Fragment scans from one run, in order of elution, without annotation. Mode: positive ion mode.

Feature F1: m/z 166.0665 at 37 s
m/z (Th)  norm. int.
103.0551  0.451
104.0621  0.193
104.8728  0.095
105.8452  0.080
121.0643  1.000
121.9067  0.049
122.0688  0.148
123.0101  0.231
123.0653  0.182

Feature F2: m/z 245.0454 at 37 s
m/z (Th)  norm. int.
104.1037  0.077
110.9696  0.061
112.9533  0.055
118.0423  0.056
123.0035  0.047
130.0708  0.052
131.0725  0.065
144.0453  0.059
148.0708  0.055
149.9562  0.062
150.8813  0.058
157.0501  0.066
158.9263  0.072
159.0679  0.062
172.0441  0.045
173.9669  0.065
184.0125  0.065
186.0457  0.100
187.0614  0.542
188.0645  0.142
190.0505  0.055
201.0794  0.074
202.0881  1.000
203.0905  0.127
204.0842  0.061
204.9239  0.054
210.2056  0.048
213.0701  0.050

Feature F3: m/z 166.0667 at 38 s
m/z (Th)  norm. int.
102.0419  0.222
103.0542  0.514
121.0651  1.000
122.0687  0.175
134.0596  0.090
142.9809  0.212
152.9270  0.160

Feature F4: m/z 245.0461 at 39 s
m/z (Th)  norm. int.
107.8820  0.077
116.0927  0.067
123.9921  0.070
127.0200  0.069
130.0617  0.116
131.0741  0.163
133.0499  0.064
145.0517  0.108
146.0337  0.065
154.9767  0.057
158.0607  0.098
159.0679  0.153
172.0354  0.153
173.0781  0.072
177.0174  0.064
185.0866  0.075
186.0585  0.064
187.0616  1.000
188.0650  0.215
190.0467  0.069
191.9225  0.088
201.0761  0.152
201.9544  0.090
202.0834  0.977
203.0877  0.070
204.0955  0.062
213.0771  0.062
216.1010  0.119

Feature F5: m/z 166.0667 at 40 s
m/z (Th)  norm. int.
101.9822  0.063
103.0539  0.699
113.1160  0.038
119.0468  0.095
121.0639  1.000
122.0683  0.120
133.0106  0.165
153.0548  0.089

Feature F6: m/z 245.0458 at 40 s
m/z (Th)  norm. int.
118.0392  0.048
118.9318  0.073
130.0625  0.053
131.0690  0.058
135.1377  0.068
143.8817  0.062
146.0263  0.052
149.0773  0.055
159.0662  0.080
166.0700  0.052
174.0558  0.062
175.0555  0.058
186.0263  0.052
186.0616  0.053
187.0628  0.773
188.0639  0.061
189.0681  0.068
189.7940  0.051
190.0930  0.053
198.0438  0.062
201.0801  0.142
202.0852  1.000
203.0906  0.241
204.0383  0.051
213.0767  0.147
215.0809  0.057
216.1054  0.101
229.1045  0.057

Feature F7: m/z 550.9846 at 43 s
m/z (Th)  norm. int.
111.1102  0.287
173.7913  0.187
198.9930  0.247
255.9952  0.280
266.9985  0.233
267.9848  0.160
269.9956  0.340
277.0164  0.260
278.9880  0.247
287.7383  0.153
300.8210  0.220
309.0508  0.193
310.0305  1.000
312.0672  0.300
320.0366  0.653
322.0287  0.633
323.0367  0.267
324.3939  0.320
325.0529  0.713
326.0689  0.280
327.0632  0.247
328.0642  0.207
335.0659  0.253
347.9124  0.160
350.9781  0.253
384.8385  0.293
479.7654  0.167
536.1355  0.193

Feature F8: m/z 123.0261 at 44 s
m/z (Th)  norm. int.
95.6480  0.254
97.6713  0.582
103.0532  0.702
115.0599  0.731
116.0529  1.000
116.2707  0.463

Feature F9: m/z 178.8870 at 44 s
m/z (Th)  norm. int.
98.8828  0.053
101.0078  1.000
112.9934  0.309
141.9571  0.489

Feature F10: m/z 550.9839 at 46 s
m/z (Th)  norm. int.
124.1295  0.383
169.0329  0.225
201.9316  0.575
202.0476  0.167
236.9810  0.358
266.9882  1.000
282.0103  0.433
293.0013  0.267
307.0521  0.258
310.0399  0.383
320.0291  0.350
322.0281  0.325
325.0634  0.375
335.0652  0.333
337.0610  0.392
391.9017  0.167
402.7758  0.242
413.2564  0.267
422.4182  0.333
440.8134  0.308
462.8490  0.308
472.4988  0.100

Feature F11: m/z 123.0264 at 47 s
m/z (Th)  norm. int.
115.0534  1.000
117.0637  0.297

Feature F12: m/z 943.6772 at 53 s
m/z (Th)  norm. int.
460.8862  0.743
599.6390  0.885
660.8589  0.143
679.7023  0.857
713.6997  0.771
726.6680  0.743
728.4825  1.000
749.1122  0.143
924.0316  0.657

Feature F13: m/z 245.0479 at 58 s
m/z (Th)  norm. int.
120.0873  0.384
121.8956  0.333
158.0492  0.344
160.0723  0.414
186.0455  0.455
186.9969  0.283
187.0566  1.000
202.0869  0.950
213.0689  0.919
214.9381  0.374
217.0324  0.444

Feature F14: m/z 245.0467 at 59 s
m/z (Th)  norm. int.
115.0145  0.365
115.0529  0.490
117.0361  0.052
127.9369  0.354
128.9520  0.323
130.8278  0.583
131.0761  0.615
148.9804  0.417
154.9842  0.333
160.0549  0.531
170.0931  0.208
186.0538  0.479
187.0583  0.885
188.9262  0.302
199.0967  0.490
202.0836  1.000
210.9594  0.344
216.0252  0.146
228.0952  0.406
231.0626  0.677

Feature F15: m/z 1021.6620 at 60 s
m/z (Th)  norm. int.
246.7591  0.076
249.1629  0.133
250.8466  0.200
528.9998  0.324
539.7935  0.305
578.9135  0.295
639.7563  0.257
708.9229  0.276
812.5994  0.286
867.0226  0.171
929.5582  0.143
937.2623  0.229
942.7237  0.181
943.9943  0.962
944.9922  1.000

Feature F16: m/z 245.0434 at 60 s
m/z (Th)  norm. int.
136.9418  0.302
136.9791  0.361
137.0956  0.284
152.9617  0.308
158.0620  0.367
168.9970  0.266
187.0592  0.668
202.0829  1.000
216.9361  0.172

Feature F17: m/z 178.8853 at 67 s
m/z (Th)  norm. int.
101.0016  1.000
122.9482  0.344
122.9637  0.161

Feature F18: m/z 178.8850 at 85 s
m/z (Th)  norm. int.
101.0038  1.000
123.9477  0.483
152.9541  0.406

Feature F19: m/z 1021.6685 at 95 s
m/z (Th)  norm. int.
251.1836  0.156
366.9384  0.056
524.8325  0.367
537.7508  0.333
630.7511  0.333
650.7667  0.211
674.9778  0.189
746.8065  0.367
792.7557  0.422
820.0020  0.144
943.9858  1.000
944.0612  0.467
944.3486  0.378
944.9905  0.456
950.2968  0.189

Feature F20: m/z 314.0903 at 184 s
m/z (Th)  norm. int.
104.9645  0.177
131.1034  0.226
138.0875  0.482
155.8327  0.189
156.1021  1.000
156.8256  0.073
164.9361  0.244
183.0418  0.177
197.9720  0.195
214.8945  0.134
242.9966  0.207
291.3159  0.030
297.8317  0.268
299.8065  0.219

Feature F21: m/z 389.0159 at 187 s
m/z (Th)  norm. int.
119.8431  0.267
119.8998  0.138
138.0946  0.276
139.0323  0.595
143.9940  0.293
149.0233  0.440
149.0580  0.345
177.0517  1.000
195.0662  0.698
228.0528  0.198
253.1241  0.362
265.9583  0.293
273.8778  0.414
283.8985  0.328
284.1904  0.043
292.0346  0.336
333.0499  0.190
342.8591  0.336

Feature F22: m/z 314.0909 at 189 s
m/z (Th)  norm. int.
96.0846  0.208
106.8879  0.201
108.0433  0.101
110.0593  0.314
119.0731  0.258
120.0819  0.541
135.0893  0.321
138.0898  1.000
139.0998  0.245
156.1007  0.616
157.1113  0.308
157.1747  0.195
174.8868  0.189
209.2600  0.031
232.9358  0.195
232.9571  0.113
250.8935  0.302
274.2864  0.170
276.9297  0.176
294.9499  0.164

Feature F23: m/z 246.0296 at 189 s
m/z (Th)  norm. int.
107.9026  0.183
114.0622  0.174
120.9569  0.191
130.0639  0.166
142.1705  0.170
144.0469  0.232
145.0517  0.191
150.9252  0.149
159.0707  0.174
162.0425  0.149
174.9974  0.166
178.9077  0.199
184.0749  0.154
185.0849  0.340
186.0130  0.104
186.9316  0.166
187.0591  0.792
188.0610  0.187
190.0548  0.095
201.0757  0.162
202.0833  1.000
202.7952  0.079
203.0874  0.208
212.0707  0.154
213.0781  0.149
214.0811  0.129
228.0979  0.162
231.0744  0.199

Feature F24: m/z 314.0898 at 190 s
m/z (Th)  norm. int.
95.0747  0.068
96.0807  0.314
103.0564  0.164
108.0823  0.232
112.0780  0.250
120.0797  0.845
122.0978  0.173
131.1010  0.159
136.1160  0.259
138.0903  0.727
139.0434  0.173
139.0974  0.227
149.0605  0.164
156.1008  1.000
157.1048  0.214
167.9169  0.123
246.9119  0.123
259.8880  0.168

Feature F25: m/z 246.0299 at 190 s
m/z (Th)  norm. int.
107.0299  0.099
117.0577  0.131
127.0311  0.144
131.0739  0.105
133.0475  0.092
134.0641  0.097
143.9726  0.102
152.0520  0.094
157.0798  0.115
159.0673  0.105
181.9930  0.110
185.0852  0.147
186.0944  0.134
187.0626  1.000
188.0631  0.209
197.1970  0.131
201.0813  0.215
201.8044  0.126
201.9175  0.107
202.0858  0.927
203.0899  0.181
212.0706  0.102
213.0743  0.372
216.0910  0.128
228.1038  0.317
230.1015  0.136
231.0895  0.102
232.0921  0.107

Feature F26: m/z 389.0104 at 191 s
m/z (Th)  norm. int.
108.0805  0.370
127.0334  0.407
128.1214  0.361
149.0554  0.306
150.0584  0.269
160.9852  0.259
177.0584  1.000
195.0675  0.204
196.0667  0.333
199.9286  0.426
221.0917  0.046
312.0736  0.157
314.1903  0.259
320.0347  0.324

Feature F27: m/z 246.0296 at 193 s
m/z (Th)  norm. int.
94.9739  0.047
131.0752  0.063
134.0566  0.068
135.0640  0.045
144.0462  0.048
146.0338  0.043
158.0656  0.073
159.0658  0.174
162.0553  0.043
171.9697  0.046
172.0385  0.065
176.0338  0.056
184.0756  0.096
185.0155  0.053
185.0809  0.154
186.9562  0.044
187.0615  0.823
187.1141  0.048
188.0661  0.109
201.0748  0.062
201.2254  0.046
202.0857  1.000
203.0871  0.217
212.0737  0.077
213.0776  0.388
214.0818  0.082
228.1028  0.124
231.0897  0.100

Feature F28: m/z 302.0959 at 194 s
m/z (Th)  norm. int.
111.1457  0.344
125.8675  0.441
156.9528  0.495
158.1136  1.000
159.1171  0.462
162.9738  0.484
168.9684  0.312
176.9274  0.355
216.9095  0.376
223.8705  0.473

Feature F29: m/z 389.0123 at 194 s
m/z (Th)  norm. int.
107.0506  0.309
124.0853  0.309
138.0877  0.279
139.0318  0.132
139.0717  0.250
149.0290  0.382
149.0630  0.507
152.1086  0.228
177.0507  1.000
195.0677  0.309
196.0641  0.250
197.9945  0.360
209.0874  0.287
224.7380  0.177
225.1051  0.265
240.0859  0.177
280.9087  0.228
309.8908  0.323
320.0706  0.257
345.2590  0.184
349.1977  0.198
362.8782  0.118

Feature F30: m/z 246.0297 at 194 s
m/z (Th)  norm. int.
117.0583  0.046
118.0392  0.029
130.0647  0.038
131.0726  0.026
144.0419  0.026
146.0356  0.033
158.0554  0.027
159.0674  0.103
170.0582  0.033
184.0740  0.048
185.0842  0.162
186.0550  0.025
186.0853  0.026
187.0621  0.712
188.0676  0.128
199.0542  0.026
201.0746  0.029
202.0865  1.000
203.0893  0.123
204.0905  0.027
212.0693  0.045
213.0779  0.327
214.0817  0.057
215.0804  0.025
216.1006  0.046
228.0997  0.071
229.0991  0.032
232.0950  0.029

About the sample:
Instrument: maXis
Sample: extract: methanol; method: Bruker maXis qTOF, C18, positive ESI, data-dependent MS/MS; material: 8,8-Dimethyl-10H-pyrano[2,3-f]chromen-2,9-dione; run type: standard
Study: Pretwick Phytochemical Library (NIH)
